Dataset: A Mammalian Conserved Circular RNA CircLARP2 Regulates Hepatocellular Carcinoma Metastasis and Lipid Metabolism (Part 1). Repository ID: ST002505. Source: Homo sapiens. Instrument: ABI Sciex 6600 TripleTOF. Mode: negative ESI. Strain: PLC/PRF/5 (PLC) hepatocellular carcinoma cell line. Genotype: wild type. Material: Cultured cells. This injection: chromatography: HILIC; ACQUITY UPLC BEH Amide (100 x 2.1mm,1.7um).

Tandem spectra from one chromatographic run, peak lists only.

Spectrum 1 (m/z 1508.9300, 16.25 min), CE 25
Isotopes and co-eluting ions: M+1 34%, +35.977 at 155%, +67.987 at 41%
strong (>30%): 88.823 109.995 124.165 173.591 182.078 229.007

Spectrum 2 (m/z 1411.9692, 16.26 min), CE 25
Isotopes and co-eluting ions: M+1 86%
strong (>30%): 78.958 152.996 253.218 267.234 279.234 281.250 389.211 415.227
medium (5-30%): 403.227 1411.969

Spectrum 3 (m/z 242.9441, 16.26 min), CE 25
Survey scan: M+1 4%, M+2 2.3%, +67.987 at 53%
strong (>30%): 174.956
medium (5-30%): 146.961
weak (<5%): 148.956 189.008

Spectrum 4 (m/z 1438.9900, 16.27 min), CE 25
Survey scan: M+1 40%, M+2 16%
strong (>30%): 78.958 152.995 267.234 279.234 281.250 415.226
medium (5-30%): 280.238 282.254 416.232 1438.988

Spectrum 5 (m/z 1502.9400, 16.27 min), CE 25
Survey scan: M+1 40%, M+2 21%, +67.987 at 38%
strong (>30%): 78.958 152.996 253.218 267.233 279.234 280.239 281.250 415.222 1434.962
medium (5-30%): 912.995

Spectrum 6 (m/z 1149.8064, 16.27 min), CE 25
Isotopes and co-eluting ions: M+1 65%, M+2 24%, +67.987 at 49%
strong (>30%): 112.985
medium (5-30%): 180.972 229.073 390.229 669.855

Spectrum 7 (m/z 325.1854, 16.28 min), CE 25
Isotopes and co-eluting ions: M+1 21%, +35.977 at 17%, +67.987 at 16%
strong (>30%): 325.185
medium (5-30%): 189.008
weak (<5%): 75.048 126.904 279.855 305.866

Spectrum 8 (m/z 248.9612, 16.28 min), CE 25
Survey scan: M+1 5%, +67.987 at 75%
strong (>30%): 112.985
weak (<5%): 180.912 180.973

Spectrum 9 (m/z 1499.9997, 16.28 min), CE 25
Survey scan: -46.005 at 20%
strong (>30%): 78.958 152.995 279.234 281.249
medium (5-30%): 215.145 327.234 415.228 417.243 697.485 745.482

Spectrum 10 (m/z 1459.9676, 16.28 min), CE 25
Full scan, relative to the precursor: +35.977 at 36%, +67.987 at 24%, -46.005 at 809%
strong (>30%): 152.995 267.234 279.234 281.249 1459.951
medium (5-30%): 253.216 305.115 415.225 780.744 1140.224

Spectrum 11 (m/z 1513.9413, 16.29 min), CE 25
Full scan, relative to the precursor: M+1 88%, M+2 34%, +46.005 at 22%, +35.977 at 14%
strong (>30%): 79.677 89.121 152.995 253.219 255.450 279.235 281.247 483.634 1145.295 1264.994

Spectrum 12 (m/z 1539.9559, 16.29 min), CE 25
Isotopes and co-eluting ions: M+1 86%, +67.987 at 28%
strong (>30%): 77.084 279.232 281.248 301.902 1471.957
medium (5-30%): 75.507 94.235 195.609 228.660 232.134

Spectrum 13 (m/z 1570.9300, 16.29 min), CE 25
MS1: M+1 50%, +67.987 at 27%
strong (>30%): 170.178 186.396 553.634 711.963

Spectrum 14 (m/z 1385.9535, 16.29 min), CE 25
strong (>30%): 78.958 152.995 253.218 267.234 281.250 389.211
medium (5-30%): 279.234 657.449 671.469 1385.946

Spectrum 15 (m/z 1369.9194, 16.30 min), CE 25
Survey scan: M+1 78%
strong (>30%): 227.202 253.219 255.235 281.251 945.485 1369.914
medium (5-30%): 79.074 502.068 599.172 645.051

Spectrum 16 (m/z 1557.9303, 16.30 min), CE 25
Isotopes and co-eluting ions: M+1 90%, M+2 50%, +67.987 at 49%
strong (>30%): 155.199 253.217 281.249 535.109 794.177 829.430 1421.939

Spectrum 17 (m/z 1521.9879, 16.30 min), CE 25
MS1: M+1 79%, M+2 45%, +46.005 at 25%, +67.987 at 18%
strong (>30%): 127.771 182.878 245.484 279.234 281.250 289.649 292.265 372.924 519.321

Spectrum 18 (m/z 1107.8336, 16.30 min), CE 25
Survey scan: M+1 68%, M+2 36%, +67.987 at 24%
strong (>30%): 112.985 216.182
medium (5-30%): 81.875 98.888 244.855 995.836

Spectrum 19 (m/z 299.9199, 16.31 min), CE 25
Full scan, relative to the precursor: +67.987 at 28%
strong (>30%): 112.985 187.941 231.933
medium (5-30%): 183.913

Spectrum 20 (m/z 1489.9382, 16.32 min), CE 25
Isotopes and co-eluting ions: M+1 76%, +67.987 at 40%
strong (>30%): 253.218 281.249 829.445 1421.949
medium (5-30%): 78.958 152.996 301.899 367.374 389.212 708.967

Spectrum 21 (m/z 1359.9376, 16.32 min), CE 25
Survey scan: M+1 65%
strong (>30%): 78.958 152.996 241.216 253.218 281.249 301.947 389.215
medium (5-30%): 180.095 272.077 757.823

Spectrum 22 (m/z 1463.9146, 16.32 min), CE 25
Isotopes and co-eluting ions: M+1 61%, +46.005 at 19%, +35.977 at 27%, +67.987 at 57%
strong (>30%): 152.996 253.219 279.234 281.249 301.949 1395.921
medium (5-30%): 230.850 255.234 415.228 612.843

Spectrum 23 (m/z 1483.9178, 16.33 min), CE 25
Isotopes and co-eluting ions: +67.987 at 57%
strong (>30%): 211.141 217.846 246.200 253.217 288.918 326.937 344.948 436.995 891.409 1483.930

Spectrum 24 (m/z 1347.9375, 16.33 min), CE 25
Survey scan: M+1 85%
strong (>30%): 78.958 152.996 227.202 253.218 255.234 281.249 363.196 391.227 1347.950
medium (5-30%): 389.211

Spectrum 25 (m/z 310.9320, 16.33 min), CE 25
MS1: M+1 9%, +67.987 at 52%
strong (>30%): 174.956
medium (5-30%): 146.961 223.041 241.051 267.031
weak (<5%): 105.118 216.803 229.286

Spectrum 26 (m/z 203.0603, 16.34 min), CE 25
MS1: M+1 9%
strong (>30%): 161.013
medium (5-30%): 114.938 118.966 158.893 158.997 160.893 203.061
weak (<5%): 99.925 159.895 169.797

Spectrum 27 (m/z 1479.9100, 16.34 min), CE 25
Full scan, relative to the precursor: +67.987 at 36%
strong (>30%): 152.995 253.219 281.249 1356.516 1421.925
medium (5-30%): 105.130 304.259 373.417 428.794

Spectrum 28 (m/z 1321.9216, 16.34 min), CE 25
strong (>30%): 78.958 152.996 214.912 227.202 255.234 1321.922
medium (5-30%): 178.188 253.217 363.196 391.229

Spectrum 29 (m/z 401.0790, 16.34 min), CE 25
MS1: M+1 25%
strong (>30%): 313.100 331.109 357.090
medium (5-30%): 79.077 99.129 172.080 382.845

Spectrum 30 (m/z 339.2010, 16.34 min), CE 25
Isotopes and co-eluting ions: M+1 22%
strong (>30%): 339.201
weak (<5%): 88.725 100.219 128.126 152.337 196.414 270.503

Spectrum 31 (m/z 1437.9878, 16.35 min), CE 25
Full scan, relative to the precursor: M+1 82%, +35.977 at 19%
strong (>30%): 78.958 152.995 253.218 267.234 279.234 281.250 415.227
medium (5-30%): 403.226 683.472 1437.977

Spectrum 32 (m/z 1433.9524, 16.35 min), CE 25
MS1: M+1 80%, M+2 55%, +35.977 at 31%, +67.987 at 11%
strong (>30%): 152.994 253.218 267.233 279.235 281.248 333.149 356.079 374.250 1433.934

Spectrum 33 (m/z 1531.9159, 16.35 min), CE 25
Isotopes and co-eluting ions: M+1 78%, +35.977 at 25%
strong (>30%): 164.787 428.399 457.005 603.430 632.507 646.837 692.828 921.212 1111.396 1395.942

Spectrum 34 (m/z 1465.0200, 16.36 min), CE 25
strong (>30%): 78.958 152.996 253.219 267.235 279.233 281.251 301.950 305.250 415.228 1396.924

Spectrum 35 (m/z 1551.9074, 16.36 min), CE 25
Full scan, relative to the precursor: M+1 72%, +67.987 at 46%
strong (>30%): 80.337 192.708 214.193 214.754 218.326 436.991 533.207 891.403 1406.729 1472.799

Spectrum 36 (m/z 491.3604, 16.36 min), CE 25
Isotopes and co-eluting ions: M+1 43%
strong (>30%): 90.260 99.475 103.578 205.104 301.898 328.687

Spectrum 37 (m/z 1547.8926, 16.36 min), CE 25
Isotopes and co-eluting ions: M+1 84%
strong (>30%): 142.983 615.267 850.652

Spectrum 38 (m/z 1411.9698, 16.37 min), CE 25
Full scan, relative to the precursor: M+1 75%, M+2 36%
strong (>30%): 78.958 152.996 253.218 267.234 279.234 281.250 389.211 415.227
medium (5-30%): 403.226 1411.960

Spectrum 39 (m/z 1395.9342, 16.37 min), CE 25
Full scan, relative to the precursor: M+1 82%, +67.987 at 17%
strong (>30%): 152.995 253.218 255.234 281.249 1395.938
medium (5-30%): 227.203 389.211 391.224 803.433 829.443

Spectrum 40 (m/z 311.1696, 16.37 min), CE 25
strong (>30%): 174.956 311.169
medium (5-30%): 223.041 241.051 267.031 301.899
weak (<5%): 132.106 146.960 170.106

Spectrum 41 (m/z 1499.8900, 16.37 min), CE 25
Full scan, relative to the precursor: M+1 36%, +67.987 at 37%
strong (>30%): 78.958 152.995 215.000 215.019 279.234 281.249
medium (5-30%): 100.042 105.127 399.444 469.243

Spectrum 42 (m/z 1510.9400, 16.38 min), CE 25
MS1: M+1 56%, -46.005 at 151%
strong (>30%): 107.012 216.423 281.252 288.921 436.998 519.851 876.109 892.448 917.425 1009.285

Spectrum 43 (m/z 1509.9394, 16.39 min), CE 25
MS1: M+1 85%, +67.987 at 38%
strong (>30%): 83.692 215.141 243.727 436.993 786.060 917.436 1147.067 1509.928

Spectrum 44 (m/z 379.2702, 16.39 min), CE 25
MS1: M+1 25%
strong (>30%): 82.192 89.783 174.955

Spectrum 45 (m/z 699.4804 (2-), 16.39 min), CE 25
strong (>30%): 253.218 281.249
medium (5-30%): 127.771 152.996 166.794 172.343 255.222 272.936 389.211 1000.909

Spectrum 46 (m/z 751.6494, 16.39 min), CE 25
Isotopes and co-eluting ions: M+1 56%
strong (>30%): 84.992 136.054 272.327 301.954 386.036 424.705 527.374 569.860

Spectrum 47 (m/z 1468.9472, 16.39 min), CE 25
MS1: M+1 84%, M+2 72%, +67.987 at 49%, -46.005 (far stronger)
strong (>30%): 89.456 94.423 121.536 196.272 269.447 313.567 315.192 418.593 683.633 1027.798

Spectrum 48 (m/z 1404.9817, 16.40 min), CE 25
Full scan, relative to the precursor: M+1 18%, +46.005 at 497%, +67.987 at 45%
strong (>30%): 78.958 152.995 253.219 254.222 255.225 281.250 282.255 390.214
medium (5-30%): 283.255 1404.989

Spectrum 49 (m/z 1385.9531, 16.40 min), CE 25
strong (>30%): 78.958 152.995 253.218 267.234 281.250 389.212
medium (5-30%): 301.903 407.216 657.451 1147.774

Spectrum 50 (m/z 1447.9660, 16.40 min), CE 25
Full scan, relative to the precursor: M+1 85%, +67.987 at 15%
strong (>30%): 152.995 253.218 279.234 281.250 829.444 1447.969
medium (5-30%): 389.211 415.226 417.242 855.461

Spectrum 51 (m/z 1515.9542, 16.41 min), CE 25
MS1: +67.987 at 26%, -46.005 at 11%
strong (>30%): 152.995 253.219 279.235 281.249 829.449 1447.960
medium (5-30%): 245.424 464.285 465.228 855.459

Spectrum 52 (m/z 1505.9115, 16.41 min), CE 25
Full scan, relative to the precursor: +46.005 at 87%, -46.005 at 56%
strong (>30%): 116.501 140.722 162.299 247.245 253.216 335.595 465.136 608.385 1046.393 1111.625

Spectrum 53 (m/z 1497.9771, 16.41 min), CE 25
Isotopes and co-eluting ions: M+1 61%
strong (>30%): 152.995 279.233 281.250 677.898 1197.287

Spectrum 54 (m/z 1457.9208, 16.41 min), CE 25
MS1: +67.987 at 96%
strong (>30%): 155.082 376.101 539.304 569.177 1107.700

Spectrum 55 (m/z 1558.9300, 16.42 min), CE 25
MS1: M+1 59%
strong (>30%): 183.319 264.225 338.269 346.689 471.382 1422.953

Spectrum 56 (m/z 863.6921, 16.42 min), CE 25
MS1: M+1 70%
strong (>30%): 241.883 292.146 317.799 521.408 621.787 848.666 863.697

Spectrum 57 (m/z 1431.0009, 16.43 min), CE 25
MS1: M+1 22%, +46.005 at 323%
strong (>30%): 78.958 152.996 253.218 254.220 279.235 280.237 281.247 282.253 283.255
medium (5-30%): 255.225

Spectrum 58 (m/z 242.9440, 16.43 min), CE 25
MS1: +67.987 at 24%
strong (>30%): 174.956
medium (5-30%): 146.961
weak (<5%): 216.137

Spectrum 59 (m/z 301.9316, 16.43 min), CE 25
strong (>30%): 79.191 83.881 120.684 121.259 220.784

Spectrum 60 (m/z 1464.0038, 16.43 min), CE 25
strong (>30%): 78.958 152.996 253.219 267.233 279.234 281.248
medium (5-30%): 301.953 305.249 415.225 715.147

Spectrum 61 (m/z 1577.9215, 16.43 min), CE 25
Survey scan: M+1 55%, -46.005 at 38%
strong (>30%): 75.223 77.592 78.235 79.701 83.331 122.544 217.853 366.928 479.654

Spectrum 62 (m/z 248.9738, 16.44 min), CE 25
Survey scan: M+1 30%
strong (>30%): 248.974
medium (5-30%): 112.985
weak (<5%): 219.804

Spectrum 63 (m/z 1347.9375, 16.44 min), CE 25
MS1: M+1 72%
strong (>30%): 78.958 152.995 227.202 253.218 255.234 281.248 391.229
medium (5-30%): 301.903 645.450 1347.919

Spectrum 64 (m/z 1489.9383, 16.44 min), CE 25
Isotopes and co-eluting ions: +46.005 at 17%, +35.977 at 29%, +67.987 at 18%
strong (>30%): 152.996 253.219 279.234 281.250 301.949 829.438 1421.950
medium (5-30%): 389.212 453.774 518.900

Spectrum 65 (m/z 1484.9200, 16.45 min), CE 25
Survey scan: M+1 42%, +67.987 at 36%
strong (>30%): 94.057 325.828 344.946 436.994 548.196 597.167 891.410

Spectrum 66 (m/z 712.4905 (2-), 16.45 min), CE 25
strong (>30%): 253.217 279.234 281.250
medium (5-30%): 107.712 215.790 225.477 279.845 282.250 417.240 1204.557

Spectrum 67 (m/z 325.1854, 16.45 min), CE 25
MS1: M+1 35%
strong (>30%): 325.185
weak (<5%): 84.143 176.802 247.429

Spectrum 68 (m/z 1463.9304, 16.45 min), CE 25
strong (>30%): 152.995 253.218 279.235 281.250
medium (5-30%): 78.958 267.235 305.250 415.229 417.241 845.412

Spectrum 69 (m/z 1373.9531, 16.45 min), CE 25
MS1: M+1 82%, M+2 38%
strong (>30%): 78.958 152.995 253.218 255.234 281.250 389.212
medium (5-30%): 227.202 391.227 645.451 1373.959

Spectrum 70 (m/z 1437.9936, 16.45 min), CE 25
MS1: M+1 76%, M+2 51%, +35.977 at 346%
strong (>30%): 78.958 152.995 253.218 255.234 267.235 279.234 281.250 415.228
medium (5-30%): 305.251 403.229

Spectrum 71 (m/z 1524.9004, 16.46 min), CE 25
strong (>30%): 99.927 105.015 112.266 180.625 196.100 214.901 214.919 273.056 826.114 1034.146

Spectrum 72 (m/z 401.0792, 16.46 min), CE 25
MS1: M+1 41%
strong (>30%): 88.059 313.101 331.111 357.090
medium (5-30%): 214.167

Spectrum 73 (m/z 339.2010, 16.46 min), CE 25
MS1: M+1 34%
strong (>30%): 339.201
weak (<5%): 99.475 103.351 105.655 223.506 238.369

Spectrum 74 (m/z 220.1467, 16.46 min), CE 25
strong (>30%): 220.147
medium (5-30%): 82.221 106.727 111.828 120.080 190.669

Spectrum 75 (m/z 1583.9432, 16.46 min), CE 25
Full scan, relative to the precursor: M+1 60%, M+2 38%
strong (>30%): 152.996 217.147 229.391 241.823 273.374 279.232 281.250 288.314 1447.956 1522.104

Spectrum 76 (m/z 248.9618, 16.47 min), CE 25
strong (>30%): 112.985
medium (5-30%): 167.114
weak (<5%): 79.105

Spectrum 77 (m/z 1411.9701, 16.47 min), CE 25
strong (>30%): 78.958 152.995 253.217 267.233 279.233 281.250 389.209
medium (5-30%): 403.228 415.227 1411.955

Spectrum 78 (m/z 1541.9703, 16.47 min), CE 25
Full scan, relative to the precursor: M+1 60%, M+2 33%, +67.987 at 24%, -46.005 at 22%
strong (>30%): 152.996 216.290 279.235 281.249 415.227 1391.457 1473.984 1510.710
medium (5-30%): 183.262 429.652

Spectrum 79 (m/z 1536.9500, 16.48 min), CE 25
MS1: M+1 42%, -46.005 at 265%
strong (>30%): 90.910 116.525 344.948 498.430 635.168 1081.010 1316.955

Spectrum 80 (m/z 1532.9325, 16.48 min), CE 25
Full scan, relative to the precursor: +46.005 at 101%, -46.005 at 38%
strong (>30%): 151.570 182.743 275.436 279.235 281.250 371.575 722.844 823.241 1116.106 1199.918

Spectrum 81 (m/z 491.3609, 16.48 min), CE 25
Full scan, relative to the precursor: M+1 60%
strong (>30%): 78.894 80.486 99.165 148.882 175.399 177.082

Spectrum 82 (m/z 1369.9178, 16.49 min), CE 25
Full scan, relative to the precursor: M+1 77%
strong (>30%): 82.333 111.195 144.405 152.995 154.737 185.302 647.202

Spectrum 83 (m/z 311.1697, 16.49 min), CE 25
strong (>30%): 174.956 311.169
medium (5-30%): 146.961 223.040 241.052 267.031

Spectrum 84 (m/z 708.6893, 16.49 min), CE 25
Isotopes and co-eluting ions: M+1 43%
strong (>30%): 85.908 168.249 186.166 262.564 585.052

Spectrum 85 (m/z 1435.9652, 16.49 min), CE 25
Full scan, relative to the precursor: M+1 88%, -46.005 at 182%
strong (>30%): 152.995 253.218 267.234 281.251 368.022 768.795 1037.007 1435.976
medium (5-30%): 76.895 205.120

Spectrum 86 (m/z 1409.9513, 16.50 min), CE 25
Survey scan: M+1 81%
strong (>30%): 152.996 253.218 281.251 1025.209 1311.711 1409.945
medium (5-30%): 201.923 660.722

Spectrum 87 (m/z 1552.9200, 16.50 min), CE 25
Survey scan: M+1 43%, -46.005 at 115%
strong (>30%): 149.298 168.140 171.839 234.278 542.281 943.136 977.143

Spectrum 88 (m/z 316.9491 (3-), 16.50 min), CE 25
strong (>30%): 112.985
medium (5-30%): 79.774 82.279 83.989 90.251 180.973 189.264 329.050 473.386 772.497

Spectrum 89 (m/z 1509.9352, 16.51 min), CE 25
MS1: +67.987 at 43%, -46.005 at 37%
strong (>30%): 253.218 288.921 344.945 384.753 436.995 749.429 917.426 1010.975 1038.339 1089.427

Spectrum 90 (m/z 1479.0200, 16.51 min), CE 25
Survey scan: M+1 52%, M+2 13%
strong (>30%): 78.958 152.995 279.234 280.237 281.249 282.252 305.249 415.227
medium (5-30%): 253.218 1079.015

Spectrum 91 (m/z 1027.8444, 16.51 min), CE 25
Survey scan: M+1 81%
strong (>30%): 215.135 283.265 683.551 967.818
medium (5-30%): 779.338

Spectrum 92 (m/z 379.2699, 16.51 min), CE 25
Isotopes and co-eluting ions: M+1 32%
strong (>30%): 174.956 311.172
medium (5-30%): 210.040 215.011 217.879 242.945 351.838

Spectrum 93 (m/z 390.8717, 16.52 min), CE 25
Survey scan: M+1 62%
strong (>30%): 88.724 112.295 116.259 135.798 144.923 152.529 202.929
medium (5-30%): 111.245

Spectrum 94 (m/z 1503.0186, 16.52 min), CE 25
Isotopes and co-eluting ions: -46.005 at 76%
strong (>30%): 152.996 281.251
medium (5-30%): 78.958 158.841 160.514 279.232 282.251 533.002 800.869 996.780

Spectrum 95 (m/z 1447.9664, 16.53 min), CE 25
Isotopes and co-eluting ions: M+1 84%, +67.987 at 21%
strong (>30%): 152.996 253.218 279.234 281.250 1447.968
medium (5-30%): 78.958 389.211 415.226 829.443 855.461

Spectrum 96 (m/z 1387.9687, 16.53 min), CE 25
strong (>30%): 78.958 152.995 241.218 253.218 255.234 267.234 281.250 389.211
medium (5-30%): 659.469 1387.968

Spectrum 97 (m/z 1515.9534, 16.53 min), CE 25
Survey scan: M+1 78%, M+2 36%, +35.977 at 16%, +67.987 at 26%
strong (>30%): 152.995 253.219 279.233 281.250 301.904 829.438 1447.981
medium (5-30%): 78.958 255.233 857.488

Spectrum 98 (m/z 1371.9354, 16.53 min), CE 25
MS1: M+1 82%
strong (>30%): 152.995 253.218 389.211
medium (5-30%): 78.958 281.250 394.451 407.222 643.441 671.470 1157.117

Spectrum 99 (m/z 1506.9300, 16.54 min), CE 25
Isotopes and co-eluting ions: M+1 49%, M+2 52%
strong (>30%): 281.249 488.346

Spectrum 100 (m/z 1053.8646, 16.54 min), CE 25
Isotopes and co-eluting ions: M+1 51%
strong (>30%): 122.131 168.044 280.800 679.376 993.835

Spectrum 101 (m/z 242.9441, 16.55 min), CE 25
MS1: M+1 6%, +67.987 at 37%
strong (>30%): 174.956
medium (5-30%): 146.961
weak (<5%): 106.958 148.956 193.899

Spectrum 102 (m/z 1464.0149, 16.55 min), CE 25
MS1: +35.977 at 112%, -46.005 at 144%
strong (>30%): 78.958 152.996 253.218 267.234 279.234 281.250
medium (5-30%): 303.234 415.231 417.248 446.363

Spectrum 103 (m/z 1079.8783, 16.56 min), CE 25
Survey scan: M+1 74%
strong (>30%): 157.866 173.120 217.841 250.761 325.234 469.411 718.398 1019.858 1064.411

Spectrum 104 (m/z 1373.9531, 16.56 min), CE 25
strong (>30%): 78.958 152.996 253.218 255.234 281.249 389.210
medium (5-30%): 227.201 391.228 671.469 1373.941

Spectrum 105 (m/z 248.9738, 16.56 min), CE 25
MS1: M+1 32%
strong (>30%): 112.985 248.974
weak (<5%): 99.926

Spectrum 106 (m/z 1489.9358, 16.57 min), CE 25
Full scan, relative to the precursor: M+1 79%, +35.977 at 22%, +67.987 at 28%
strong (>30%): 253.218 279.234 281.249 1421.951
medium (5-30%): 152.995 194.929 204.004 215.787 389.209 587.307

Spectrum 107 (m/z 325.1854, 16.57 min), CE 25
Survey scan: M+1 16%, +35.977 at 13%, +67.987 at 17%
strong (>30%): 325.185
medium (5-30%): 301.947
weak (<5%): 189.008 255.974

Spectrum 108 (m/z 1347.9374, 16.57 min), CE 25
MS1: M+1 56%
strong (>30%): 78.958 125.988 152.996 157.091 227.203 253.218 254.220 255.232 363.273 645.439

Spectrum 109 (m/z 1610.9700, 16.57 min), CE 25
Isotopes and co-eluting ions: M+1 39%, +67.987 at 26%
strong (>30%): 107.152 109.388 129.549 516.915 1474.993

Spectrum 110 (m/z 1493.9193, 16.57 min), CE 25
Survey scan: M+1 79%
strong (>30%): 251.047 256.066 267.236 281.249 382.063 518.103 1195.909

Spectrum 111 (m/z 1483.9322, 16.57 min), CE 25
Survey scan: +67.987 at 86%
strong (>30%): 116.874 180.809 215.159 232.797 278.860 301.374 345.023 718.415 971.003

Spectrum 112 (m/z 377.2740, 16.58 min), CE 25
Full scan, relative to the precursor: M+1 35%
strong (>30%): 146.666 278.480 290.288 320.054 340.829

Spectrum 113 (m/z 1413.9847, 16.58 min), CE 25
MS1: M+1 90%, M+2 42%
strong (>30%): 78.958 152.996 253.218 267.234 281.250
medium (5-30%): 389.212 403.227 417.243 671.469 685.485

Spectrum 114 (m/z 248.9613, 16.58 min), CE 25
strong (>30%): 112.985
weak (<5%): 99.925 115.920 180.974

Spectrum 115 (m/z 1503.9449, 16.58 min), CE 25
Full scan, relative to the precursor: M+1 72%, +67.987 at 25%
strong (>30%): 152.995 253.218 267.234 281.250 1435.962
medium (5-30%): 78.958 282.254 301.953 417.243 843.451

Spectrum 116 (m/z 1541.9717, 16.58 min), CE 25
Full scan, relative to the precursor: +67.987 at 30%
strong (>30%): 214.908 279.235 281.250 855.475 1473.981
medium (5-30%): 78.958 152.995 171.509 500.935 1006.337

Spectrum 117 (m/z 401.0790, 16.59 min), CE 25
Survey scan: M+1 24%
strong (>30%): 313.100 331.109 357.088
medium (5-30%): 112.985 116.906 240.933

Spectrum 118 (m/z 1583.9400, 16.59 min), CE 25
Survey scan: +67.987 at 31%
strong (>30%): 75.781 94.566 104.925 122.949 149.119 281.248 1447.969
